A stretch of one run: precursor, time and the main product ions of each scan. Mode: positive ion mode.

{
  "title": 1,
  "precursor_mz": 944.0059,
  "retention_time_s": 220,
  "mzs": [135.014,370.015,447.341,520.869,703.317,758.784,774.706,803.349,864.351,867.008],
  "intensities": [82.0,8.2,62.3,52.5,100.0,31.1,29.5,65.6,70.5,24.6]
}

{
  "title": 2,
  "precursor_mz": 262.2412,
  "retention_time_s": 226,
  "mzs": [86.995,97.989,102.089,107.956,109.064,111.101,116.930,142.981,152.952,155.976,170.199,179.005,182.196,183.983,184.207,198.975,200.200,200.938,201.166,201.200,211.930,216.940,216.984,218.210,218.933,226.928,227.098,228.059,230.927,235.962,236.969,237.940,242.949,245.270,245.965,246.927],
  "intensities": [41.7,37.0,42.6,40.7,38.0,52.8,35.2,48.1,32.4,34.3,40.7,50.0,52.8,38.9,44.4,53.7,100.0,34.3,39.8,40.7,45.4,33.3,48.1,33.3,43.5,38.9,32.4,39.8,41.7,36.1,34.3,46.3,45.4,61.1,41.7,33.3]
}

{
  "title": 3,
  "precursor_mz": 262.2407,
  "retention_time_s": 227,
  "mzs": [81.097,97.991,102.086,113.926,120.978,121.000,132.106,143.994,144.981,147.123,151.074,152.953,154.979,156.172,162.007,174.923,176.951,178.920,184.880,198.930,200.200,201.203,210.887,213.919,216.943,217.945,218.222,228.934,234.952,236.945,238.109,238.942,244.228,244.935,248.837,262.241],
  "intensities": [25.0,23.6,28.5,29.2,28.5,22.9,28.5,29.2,33.3,35.4,34.0,22.9,26.4,22.9,38.2,23.6,36.1,38.2,33.3,70.8,100.0,47.9,26.4,43.8,98.6,35.4,31.2,25.7,28.5,28.5,31.2,26.4,25.0,25.0,28.5,31.9]
}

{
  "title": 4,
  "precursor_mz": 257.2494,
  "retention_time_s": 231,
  "mzs": [122.951,128.001,130.966,131.969,138.958,140.924,142.984,158.903,170.009,174.999,182.917,183.911,193.860,197.049,198.002,198.921,199.107,200.925,201.259,202.242,203.932,216.943,217.952,218.839,218.934,233.953,234.946,235.932,236.947,236.975,238.938,252.948,254.936],
  "intensities": [25.5,27.7,22.6,32.1,31.4,24.8,40.9,33.6,25.5,43.1,31.4,29.2,27.7,29.2,27.0,62.8,24.8,94.9,24.8,20.4,23.4,21.9,19.0,9.5,100.0,27.0,27.7,32.1,47.4,27.7,34.3,38.7,34.3]
}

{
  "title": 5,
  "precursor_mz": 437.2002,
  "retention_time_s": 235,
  "mzs": [96.930,129.101,147.116,194.908,247.043,268.178,300.903,303.139,303.825,304.286,314.876,318.891,321.949,323.861,327.328,328.315,329.884,331.213,333.899,334.845,351.098,359.885,362.853,366.878,368.891,375.864,375.930,378.201,378.858,396.888,398.844,416.878,417.240,429.364,435.266,437.200],
  "intensities": [28.5,28.5,22.2,27.9,20.9,10.1,23.4,21.5,25.3,15.2,15.2,24.0,15.8,26.0,17.1,25.3,29.1,28.5,23.4,18.4,20.3,34.2,20.9,32.3,31.6,18.4,46.8,8.2,29.1,22.8,20.3,22.8,25.3,38.6,17.1,100.0]
}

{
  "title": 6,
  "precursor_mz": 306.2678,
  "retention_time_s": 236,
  "mzs": [48.077,70.936,95.001,95.069,97.936,102.093,112.114,114.089,116.007,116.110,118.090,129.106,132.101,136.126,143.167,146.118,156.174,157.178,168.976,180.170,182.193,182.887,192.116,200.201,201.203,209.796,214.212,236.959,242.078,244.226,245.233,255.889,265.903,270.914,277.084,306.267],
  "intensities": [5.4,5.2,7.1,5.3,7.5,13.0,6.6,6.7,6.2,7.6,5.7,6.0,51.4,6.2,5.2,37.3,17.9,5.3,6.6,5.3,11.8,6.2,8.9,39.4,5.8,6.7,5.8,6.9,6.3,100.0,8.7,7.0,6.5,5.7,5.8,19.4]
}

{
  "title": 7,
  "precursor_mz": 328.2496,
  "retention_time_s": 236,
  "mzs": [117.042,136.930,161.099,183.118,220.904,228.891,235.862,248.934,250.025,250.947,254.875,258.895,263.085,268.921,269.920,270.103,270.953,271.864,272.908,275.890,278.888,282.925,284.228,294.021,299.913,312.329,313.198,328.248],
  "intensities": [31.3,22.7,38.0,22.7,38.0,29.3,13.3,29.3,30.7,26.7,23.3,24.0,31.3,12.7,28.0,30.0,28.7,42.0,18.7,30.0,25.3,21.3,34.0,28.0,34.0,18.7,17.3,100.0]
}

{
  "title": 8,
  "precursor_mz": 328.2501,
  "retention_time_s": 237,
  "mzs": [94.065,133.096,134.061,135.046,141.073,166.162,174.909,175.855,176.927,210.872,219.956,222.183,225.094,226.957,229.066,230.894,232.920,235.874,240.907,242.930,244.097,250.075,252.923,254.961,258.911,260.934,263.030,263.915,272.911,290.895,294.914,296.920,307.898,309.061,323.990,328.245],
  "intensities": [23.4,15.3,17.2,9.6,27.3,17.2,18.2,14.8,24.9,11.5,23.0,17.7,11.0,12.9,14.8,14.8,14.4,19.1,17.7,15.8,19.6,14.8,10.0,22.0,25.4,13.4,27.3,21.5,27.3,15.8,15.3,17.2,19.6,15.3,30.2,100.0]
}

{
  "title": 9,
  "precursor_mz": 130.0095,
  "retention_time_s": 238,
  "mzs": [49.613,77.574,94.340,94.363,112.960,116.930],
  "intensities": [31.8,25.5,3.2,28.0,26.1,100.0]
}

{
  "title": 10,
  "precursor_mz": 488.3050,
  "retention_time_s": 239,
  "mzs": [52.070,134.935,158.077,174.959,211.138,212.925,225.074,243.082,302.146,315.391,326.874,332.872,350.886,365.281,369.865,374.804,375.856,392.839,407.855,410.837,410.889,411.139,413.049,428.854,429.851,432.523,437.234,447.849,448.890,449.834,449.954,450.070,463.837,470.286,483.961,488.302],
  "intensities": [22.0,32.7,24.7,29.3,17.3,24.0,20.0,24.0,30.7,38.0,27.3,32.0,33.3,32.0,18.7,36.7,32.0,22.7,28.0,20.7,26.7,24.7,20.0,36.7,25.3,36.0,22.7,22.0,29.3,27.3,24.0,26.7,24.7,18.7,22.7,100.0]
}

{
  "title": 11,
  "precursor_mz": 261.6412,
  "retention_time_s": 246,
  "mzs": [107.088,108.086,134.947,138.992,143.999,145.077,159.036,164.970,172.979,178.117,180.894,182.984,198.927,198.963,200.200,200.915,200.955,214.926,216.173,218.932,224.153,234.949,236.213,236.948,244.931,245.145,245.928,250.937,254.958,254.999],
  "intensities": [46.1,42.8,43.9,41.7,95.6,43.9,33.0,30.8,79.1,42.8,37.4,36.3,36.3,38.5,51.7,40.6,51.7,5.5,38.5,100.0,47.2,40.6,16.5,58.3,43.9,8.8,30.8,47.2,22.0,41.7]
}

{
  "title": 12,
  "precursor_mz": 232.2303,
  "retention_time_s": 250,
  "mzs": [97.991,102.970,113.964,128.991,134.942,140.915,141.075,150.915,150.954,158.931,160.907,168.919,173.049,174.988,180.915,182.903,186.927,186.993,194.913,195.909,197.136,198.927,200.952,202.987,210.967,215.212,216.939],
  "intensities": [48.8,46.3,45.1,45.1,57.3,34.2,72.0,37.8,56.1,59.8,100.0,37.8,43.9,97.6,58.5,30.5,69.5,20.7,46.3,25.6,42.7,36.6,51.2,30.5,48.8,56.1,43.9]
}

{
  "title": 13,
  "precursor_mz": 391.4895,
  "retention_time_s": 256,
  "mzs": [144.892,150.017,175.786,189.024,197.971,230.015,231.014,232.015,248.934,251.880,272.868,274.876,278.882,284.918,310.919,311.243,321.938,323.893,323.942,325.925,330.202,331.218,334.917,338.117,350.904,352.872,352.923,354.902,355.892,360.356,369.264,371.879,373.946,374.924,376.928,388.857],
  "intensities": [18.2,17.7,17.7,19.1,20.5,72.7,100.0,48.2,23.2,20.0,21.8,18.2,43.6,19.1,17.7,25.0,24.1,25.5,43.2,27.7,16.8,21.4,16.8,18.6,18.6,20.0,20.5,18.2,25.9,28.2,20.0,20.5,18.6,27.3,18.6,21.4]
}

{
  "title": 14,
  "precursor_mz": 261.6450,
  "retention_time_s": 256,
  "mzs": [101.859,121.065,125.986,127.999,133.980,139.105,142.976,143.997,149.027,162.008,164.977,172.952,172.971,173.086,175.098,180.939,184.983,196.923,198.960,200.214,200.878,206.916,214.215,214.253,226.925,227.920,228.930,229.017,236.946,239.938,242.245,244.246,244.935,249.125,254.963,259.961],
  "intensities": [38.9,41.1,37.9,32.6,40.0,67.4,38.9,45.3,63.1,42.1,64.2,56.8,57.9,42.1,32.6,34.7,54.7,29.5,41.1,34.7,46.3,53.7,31.6,61.0,47.4,34.7,62.1,40.0,32.6,42.1,38.9,43.2,100.0,61.0,54.7,24.2]
}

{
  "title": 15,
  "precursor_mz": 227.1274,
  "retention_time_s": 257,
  "mzs": [76.894,115.003,116.018,116.932,120.951,121.065,122.946,122.983,129.061,134.942,138.962,139.932,149.010,156.975,158.965,164.931,166.966,174.935,174.981,177.907,184.968,185.969,200.943,203.035,203.980,208.889,211.106],
  "intensities": [26.5,24.7,17.3,26.5,27.1,19.8,28.4,35.8,13.0,14.8,24.1,25.3,22.8,100.0,24.7,26.5,24.7,30.2,40.1,13.6,22.2,25.9,28.4,26.5,37.6,22.8,22.2]
}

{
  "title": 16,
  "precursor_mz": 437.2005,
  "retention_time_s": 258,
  "mzs": [125.097,235.126,245.918,247.099,252.152,263.085,265.092,282.878,296.879,301.879,302.844,303.118,304.130,309.946,318.861,318.897,321.877,324.276,324.853,328.336,341.251,343.264,346.096,346.970,358.444,363.284,372.854,378.870,382.024,392.848,395.213,396.353,403.784,427.853,431.183,432.494],
  "intensities": [55.9,50.9,89.8,67.8,55.9,79.7,83.0,57.6,23.7,62.7,78.0,71.2,76.3,100.0,96.6,59.3,69.5,32.2,44.1,35.6,78.0,30.5,42.4,25.4,45.8,81.4,69.5,62.7,62.7,72.9,52.5,47.5,67.8,91.5,61.1,23.7]
}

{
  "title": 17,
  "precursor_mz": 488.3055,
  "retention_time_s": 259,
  "mzs": [136.074,171.142,233.084,263.140,278.051,296.948,313.715,315.854,322.784,326.881,334.826,339.387,350.886,363.205,368.886,372.989,373.869,375.895,392.222,400.199,404.908,409.057,413.271,415.271,427.022,428.857,431.836,436.235,446.850,446.875,449.804,455.093,459.209,470.288,471.307,488.298],
  "intensities": [11.3,10.8,11.3,10.5,9.2,13.2,14.6,10.2,11.3,11.6,9.2,9.7,23.7,11.3,11.9,11.6,12.9,16.4,12.7,10.5,10.8,10.5,12.1,11.1,9.4,9.2,9.7,9.4,12.1,11.1,10.0,9.7,10.5,21.6,10.0,100.0]
}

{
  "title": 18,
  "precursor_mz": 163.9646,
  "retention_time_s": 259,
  "mzs": [97.957,100.974,105.033,106.974,107.100,113.958,121.030,124.078,124.974,125.083,125.988,130.009,133.979,134.978,136.939,139.006,142.984,146.037,147.019,157.053],
  "intensities": [32.7,33.6,57.3,29.1,11.8,49.1,35.4,30.9,34.5,30.0,32.7,27.3,40.0,52.7,37.3,40.0,100.0,45.5,27.3,39.1]
}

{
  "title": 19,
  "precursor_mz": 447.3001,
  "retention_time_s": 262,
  "mzs": [173.117,199.140,240.231,241.154,242.019,263.124,283.892,301.085,309.813,314.854,316.996,317.861,319.729,321.378,339.350,341.236,352.923,353.039,353.816,354.172,356.391,359.247,361.826,362.856,376.276,380.835,384.828,394.861,395.878,410.978,412.835,413.239,414.870,445.189,445.281,447.294],
  "intensities": [12.7,10.6,11.3,15.8,20.4,12.3,14.1,17.6,16.2,9.5,12.0,12.7,14.1,13.7,6.3,12.0,13.7,12.7,12.3,19.0,19.4,10.6,12.3,10.9,13.7,6.0,16.6,19.7,14.4,6.3,16.6,14.1,10.2,10.2,11.3,100.0]
}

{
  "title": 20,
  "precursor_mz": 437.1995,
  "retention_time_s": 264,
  "mzs": [121.061,159.116,179.045,221.170,238.889,240.148,246.908,259.183,277.100,281.835,290.919,296.266,299.910,303.121,314.858,322.902,324.344,325.265,326.853,328.884,332.864,333.870,346.918,350.868,358.863,359.889,360.848,366.869,368.884,368.929,374.828,375.822,378.873,378.901,395.214,399.865],
  "intensities": [70.4,62.0,70.4,63.4,67.6,62.0,60.6,49.3,60.6,52.1,62.0,52.1,62.0,100.0,80.3,62.0,69.0,56.3,54.9,54.9,84.5,57.7,50.7,49.3,69.0,64.8,54.9,59.2,54.9,56.3,50.7,59.2,57.7,66.2,70.4,62.0]
}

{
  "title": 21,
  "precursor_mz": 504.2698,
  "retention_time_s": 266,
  "mzs": [105.066,200.205,200.929,307.860,313.997,330.661,332.414,337.262,339.864,359.866,360.360,370.883,374.866,384.879,408.804,408.840,410.825,412.843,414.834,416.854,418.345,424.249,426.833,428.845,432.850,444.824,445.265,461.753,468.178,486.270,504.264],
  "intensities": [27.2,23.7,30.8,14.2,26.0,21.3,27.2,15.4,18.9,19.5,14.8,12.4,18.3,20.1,24.3,19.5,27.2,26.0,27.2,18.3,23.7,21.3,16.0,24.9,6.5,25.4,15.4,20.1,17.7,25.4,100.0]
}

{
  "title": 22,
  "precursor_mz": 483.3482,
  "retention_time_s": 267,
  "mzs": [147.932,150.139,159.116,176.119,183.116,184.072,191.959,209.131,213.160,227.164,296.252,304.199,307.058,311.230,313.025,316.186,319.235,337.249,342.888,350.860,350.897,354.734,355.311,365.852,388.838,393.673,395.284,405.805,410.841,412.279,413.287,414.303,427.832,428.919,430.291,448.296],
  "intensities": [36.3,37.6,26.1,23.6,29.9,36.3,28.7,26.1,31.2,28.7,21.0,26.8,25.5,20.4,33.1,22.3,31.8,28.0,20.4,31.8,24.2,36.9,23.6,33.1,29.3,36.9,21.0,26.8,40.1,100.0,20.4,40.1,25.5,23.6,40.1,23.6]
}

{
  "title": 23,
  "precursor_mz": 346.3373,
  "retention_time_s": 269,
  "mzs": [102.090,132.893,136.932,149.013,159.066,211.042,215.054,217.878,218.090,222.907,230.924,238.871,241.234,241.268,244.131,260.925,261.134,262.025,273.069,274.926,280.115,284.292,284.831,284.962,285.301,287.146,294.922,302.115,302.298,302.893,327.853,329.299,336.886],
  "intensities": [24.8,3.4,34.2,20.1,33.5,30.9,12.8,32.9,20.1,25.5,36.9,17.4,22.1,29.5,42.9,40.9,18.8,24.8,22.8,22.8,28.2,100.0,10.1,36.2,26.9,14.1,31.5,28.2,27.5,17.4,29.5,32.2,25.5]
}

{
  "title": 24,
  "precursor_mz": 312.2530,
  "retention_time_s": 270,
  "mzs": [147.089,152.989,154.989,172.882,189.123,197.994,212.832,216.103,221.741,230.930,237.900,239.939,242.915,249.283,250.934,258.896,260.973,265.880,269.064,276.914,278.267,281.074,281.688,294.917,295.921,297.915,308.911,312.252],
  "intensities": [36.5,35.6,32.2,26.3,47.5,39.0,31.3,28.0,15.3,33.9,52.5,38.1,16.1,35.6,28.0,100.0,5.1,39.8,19.5,75.4,11.9,21.2,9.3,66.9,22.9,33.1,41.5,44.1]
}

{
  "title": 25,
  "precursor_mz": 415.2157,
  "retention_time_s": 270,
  "mzs": [107.090,115.073,119.085,135.078,173.094,181.100,184.959,203.781,224.141,226.161,282.928,290.129,291.812,294.206,298.874,300.885,302.890,308.254,312.853,313.201,320.886,323.215,327.264,331.204,349.870,352.102,352.878,354.689,356.841,357.914,381.907,390.892,395.914,397.839,411.232,412.338],
  "intensities": [22.0,13.6,100.0,20.4,20.9,20.9,23.0,25.1,15.7,23.6,18.8,23.0,24.6,20.4,24.1,19.4,14.1,25.7,30.4,17.3,30.9,37.2,18.8,13.6,18.8,31.9,19.4,32.5,12.6,9.9,16.2,19.9,27.2,17.8,17.3,16.2]
}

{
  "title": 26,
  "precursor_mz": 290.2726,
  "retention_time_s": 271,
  "mzs": [80.907,102.094,118.090,133.107,146.116,148.981,155.085,158.102,158.931,164.117,170.188,171.113,184.209,184.942,186.922,190.156,193.943,203.222,206.028,209.955,221.913,228.231,229.237,229.922,229.946,232.941,234.178,242.239,242.264,244.262,246.918,248.144,272.261,276.049,278.901,288.283],
  "intensities": [19.4,36.9,17.9,18.3,10.8,11.2,17.2,14.9,17.5,11.9,19.0,14.6,21.3,20.9,12.7,20.2,18.7,15.3,10.8,13.4,20.2,100.0,36.6,8.6,5.2,6.7,15.7,12.7,21.3,15.3,10.1,13.8,10.4,7.1,19.8,13.4]
}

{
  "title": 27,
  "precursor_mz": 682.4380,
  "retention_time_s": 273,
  "mzs": [135.053,163.151,179.972,256.109,327.256,346.352,350.912,359.033,437.197,437.376,438.191,478.542,484.233,507.273,507.542,510.274,517.922,525.395,541.413,541.797,542.487,544.406,546.197,546.511,553.138,578.280,579.318,580.262,588.237,589.985,603.033,604.098,608.677,680.461],
  "intensities": [34.5,36.0,15.1,27.3,3.6,23.7,28.8,17.3,100.0,9.4,29.5,28.8,23.7,30.2,28.8,36.7,12.2,12.2,25.9,20.9,22.3,13.0,3.6,21.6,29.5,36.0,10.1,31.7,22.3,35.3,30.2,18.0,25.2,20.9]
}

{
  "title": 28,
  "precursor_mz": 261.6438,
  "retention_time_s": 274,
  "mzs": [121.103,122.080,123.081,133.980,143.993,182.908,184.894,186.960,193.071,197.007,200.084,209.088,211.895,214.217,215.209,216.226,218.932,220.954,226.924,227.923,232.938,234.912,235.941,236.940,244.246,244.938,246.927,249.141],
  "intensities": [54.4,38.9,41.1,53.3,51.1,42.2,46.7,41.1,71.1,54.4,52.2,54.4,57.8,100.0,57.8,41.1,38.9,36.7,46.7,42.2,61.1,67.8,40.0,72.2,35.5,88.9,48.9,50.0]
}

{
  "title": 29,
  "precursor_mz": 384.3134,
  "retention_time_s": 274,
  "mzs": [105.001,133.098,140.922,145.096,177.926,190.076,224.913,243.861,267.917,275.903,282.891,288.901,300.906,306.904,307.929,309.233,312.909,313.198,324.226,331.207,332.229,335.875,336.880,336.918,341.248,354.359,354.891,359.251,368.916],
  "intensities": [56.7,16.4,56.7,44.8,58.2,47.8,13.4,82.1,62.7,38.8,88.1,100.0,55.2,86.6,73.1,44.8,53.8,82.1,59.7,58.2,79.1,88.1,92.5,68.7,65.7,80.6,74.6,55.2,67.2]
}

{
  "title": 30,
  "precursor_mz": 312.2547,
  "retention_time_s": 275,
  "mzs": [114.064,188.976,198.927,214.038,217.799,224.907,228.059,232.926,232.963,233.935,240.923,242.921,243.927,244.063,252.914,253.905,254.866,255.870,259.892,261.896,263.905,266.779,269.332,269.914,270.944,272.908,276.902,277.908,278.921,286.913,287.928,294.059,294.917,295.196,295.922,308.171],
  "intensities": [27.1,27.9,35.0,35.7,31.4,25.7,31.4,35.0,20.7,30.0,27.1,25.0,37.1,26.4,36.4,29.3,35.0,62.2,27.9,30.7,32.9,13.6,18.6,28.6,21.4,32.9,34.3,31.4,22.9,25.7,14.3,11.4,100.0,20.7,40.7,37.9]
}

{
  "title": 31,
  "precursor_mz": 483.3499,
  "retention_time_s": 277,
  "mzs": [105.070,137.049,144.106,158.079,169.101,172.104,173.134,186.132,212.125,223.145,241.090,242.196,243.176,253.211,255.184,267.228,278.175,292.904,295.207,307.215,315.130,319.243,337.250,338.252,339.252,349.365,355.256,365.206,373.874,380.840,412.284,413.271,413.299,414.041,430.332,468.252],
  "intensities": [18.0,21.6,21.6,14.9,18.9,17.1,18.0,17.1,16.2,17.6,23.9,17.6,23.4,25.7,17.1,18.9,24.3,14.9,17.6,18.5,21.2,39.2,68.9,21.6,18.9,23.0,19.8,15.8,23.0,22.5,100.0,27.5,18.0,15.8,17.6,15.3]
}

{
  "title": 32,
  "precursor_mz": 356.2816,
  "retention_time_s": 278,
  "mzs": [95.087,106.086,123.054,151.113,160.136,161.021,190.131,194.816,204.080,212.942,222.901,223.915,234.922,245.900,262.914,267.146,269.920,272.258,272.777,273.885,276.905,287.891,294.902,299.848,304.998,306.131,311.037,312.892,313.205,316.317,318.163,320.908,328.884,331.215,353.959],
  "intensities": [53.9,69.3,66.2,40.0,83.1,67.7,41.6,36.9,72.3,55.4,73.8,47.7,81.6,73.8,83.1,55.4,95.4,69.3,18.5,72.3,69.3,100.0,46.2,57.0,27.7,73.8,64.6,49.2,46.2,57.0,43.1,50.8,26.2,55.4,77.0]
}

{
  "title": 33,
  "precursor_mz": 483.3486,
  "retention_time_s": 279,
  "mzs": [117.092,133.015,198.109,200.152,209.141,210.133,211.152,213.160,213.186,214.818,215.174,239.049,243.169,250.150,251.174,293.231,294.096,296.708,299.896,306.225,320.270,320.302,332.860,337.251,337.292,338.246,342.841,364.696,392.080,394.980,397.348,407.109,412.283,413.288,445.832,454.830],
  "intensities": [23.4,20.8,19.0,18.6,19.9,19.5,22.5,20.3,19.0,18.6,17.7,21.2,19.0,17.7,17.3,22.1,17.3,17.3,19.0,24.2,19.9,23.4,20.3,48.5,19.0,29.4,26.0,17.7,27.7,24.2,21.2,19.0,100.0,22.9,18.6,25.5]
}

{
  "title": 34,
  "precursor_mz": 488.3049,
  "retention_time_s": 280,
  "mzs": [159.139,232.932,241.172,255.178,302.765,305.905,313.194,331.222,342.818,359.868,364.768,368.894,379.854,387.901,392.829,393.831,394.221,396.935,412.904,413.270,414.261,428.856,429.265,437.871,445.470,446.855,446.941,448.869,452.289,454.259,467.305,469.987,470.285,471.296,473.300,476.798],
  "intensities": [26.8,18.5,20.0,27.8,21.5,19.0,20.0,22.4,17.6,29.8,25.4,25.4,21.5,18.0,18.0,17.6,18.5,18.5,27.8,49.3,40.0,18.0,18.0,21.5,19.5,17.6,22.0,18.0,18.0,22.4,21.0,17.6,100.0,31.7,19.5,24.4]
}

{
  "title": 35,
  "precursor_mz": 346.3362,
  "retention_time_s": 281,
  "mzs": [149.139,150.020,173.099,199.146,211.149,214.221,226.071,227.170,234.949,236.158,240.273,241.240,241.265,244.128,248.197,249.883,254.124,254.240,263.104,267.058,281.244,284.293,285.300,288.154,294.919,297.898,303.153,305.929,310.139,323.925,328.318,346.332],
  "intensities": [19.8,17.4,23.6,11.8,10.4,20.1,17.4,10.8,15.6,12.2,11.5,10.8,16.3,29.9,18.1,14.2,19.8,10.8,15.3,14.6,16.0,100.0,28.1,10.4,18.1,12.8,14.2,11.5,9.4,14.9,15.3,12.8]
}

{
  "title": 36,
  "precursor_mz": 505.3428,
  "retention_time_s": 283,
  "mzs": [199.073,205.155,208.059,227.101,288.914,300.078,301.137,302.889,334.091,338.300,347.029,351.866,356.838,374.081,384.259,388.893,389.858,393.207,399.094,405.284,415.178,424.855,426.813,434.892,437.734,437.829,448.241,454.245,456.839,458.285,460.826,472.254,482.147,486.076,486.274,503.315],
  "intensities": [61.0,50.8,54.2,55.9,54.2,79.7,96.6,79.7,100.0,72.9,81.3,59.3,64.4,88.1,76.3,61.0,71.2,77.9,50.8,69.5,88.1,52.5,66.1,69.5,69.5,76.3,61.0,52.5,55.9,66.1,55.9,66.1,66.1,50.8,64.4,50.8]
}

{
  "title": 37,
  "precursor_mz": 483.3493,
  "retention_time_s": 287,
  "mzs": [114.147,135.113,159.116,161.133,173.130,196.118,198.224,199.146,209.131,213.164,227.143,228.017,228.147,229.158,241.194,253.214,265.186,281.194,290.211,317.798,318.204,319.241,337.207,337.252,338.254,347.652,361.944,376.767,412.285,412.379,413.286,414.288,430.296,431.285,454.792,470.296],
  "intensities": [10.2,12.7,9.1,10.2,11.1,9.1,10.0,13.5,11.6,27.1,29.2,10.9,11.6,13.5,15.7,9.6,9.8,9.4,9.1,10.3,11.4,22.1,10.7,37.4,26.6,9.4,10.7,9.4,100.0,10.2,32.6,12.1,15.1,12.5,9.8,9.3]
}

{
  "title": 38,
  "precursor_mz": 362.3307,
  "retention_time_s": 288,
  "mzs": [90.978,111.078,132.102,145.046,146.119,147.120,187.861,194.140,195.122,195.970,212.249,228.888,238.216,247.202,256.262,257.266,261.108,265.209,274.883,288.178,297.226,299.896,300.288,300.888,301.292,301.368,302.291,303.187,314.300,326.907,329.148,329.891,330.896,338.912,359.255,362.326],
  "intensities": [16.8,16.4,59.6,16.0,19.6,15.6,13.6,13.2,22.0,23.6,16.0,16.4,14.0,12.8,28.8,16.4,13.2,17.2,15.6,17.6,14.0,19.6,100.0,39.6,66.4,15.6,15.2,14.0,13.2,14.8,15.2,15.6,20.8,14.8,21.6,73.2]
}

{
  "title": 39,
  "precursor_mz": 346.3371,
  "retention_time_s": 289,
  "mzs": [102.093,132.106,194.212,209.062,209.258,216.937,218.193,219.107,220.095,226.218,231.139,236.167,241.287,241.859,244.293,246.924,254.878,256.255,256.287,265.086,268.970,279.965,280.848,284.296,285.296,286.300,289.117,294.745,298.317,299.300,303.880,328.309,341.244,341.825],
  "intensities": [17.2,21.6,16.7,16.3,7.5,18.5,23.4,22.9,15.4,10.1,13.7,19.4,19.8,17.2,9.3,18.1,27.3,14.5,23.8,11.0,10.1,11.5,10.1,100.0,26.4,10.1,16.3,18.9,14.1,15.9,20.3,16.3,18.1,14.5]
}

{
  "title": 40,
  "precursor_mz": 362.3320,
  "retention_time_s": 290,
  "mzs": [132.100,133.103,160.053,194.137,210.895,211.109,212.237,219.091,237.100,238.248,248.944,255.250,256.261,256.286,257.263,269.916,270.285,272.258,275.091,281.068,285.880,290.902,292.914,297.064,298.300,300.292,301.289,302.284,313.877,318.280,320.918,327.900,328.924,329.888,344.322,362.334],
  "intensities": [10.7,14.2,15.3,8.8,12.1,12.9,8.5,26.0,14.0,11.2,14.5,11.2,44.7,14.2,11.2,10.4,15.3,14.5,8.8,8.8,11.5,8.8,13.1,10.4,9.0,100.0,33.7,9.9,12.9,11.8,9.3,13.4,12.3,12.3,9.0,24.4]
}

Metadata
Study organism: Bryozoan and Tunicates
Acquired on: maXis
Preparation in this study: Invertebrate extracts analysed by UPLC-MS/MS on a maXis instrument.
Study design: Extracts of bryozoan and tunicate invertebrates from a reef were profiled by UPLC-MS/MS for molecular networking.
Material: invertebrate extract (bryozoan or tunicate)
Method: UPLC-MS/MS, maXis
Project: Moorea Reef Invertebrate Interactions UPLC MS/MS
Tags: SILAC, Yeast
Repository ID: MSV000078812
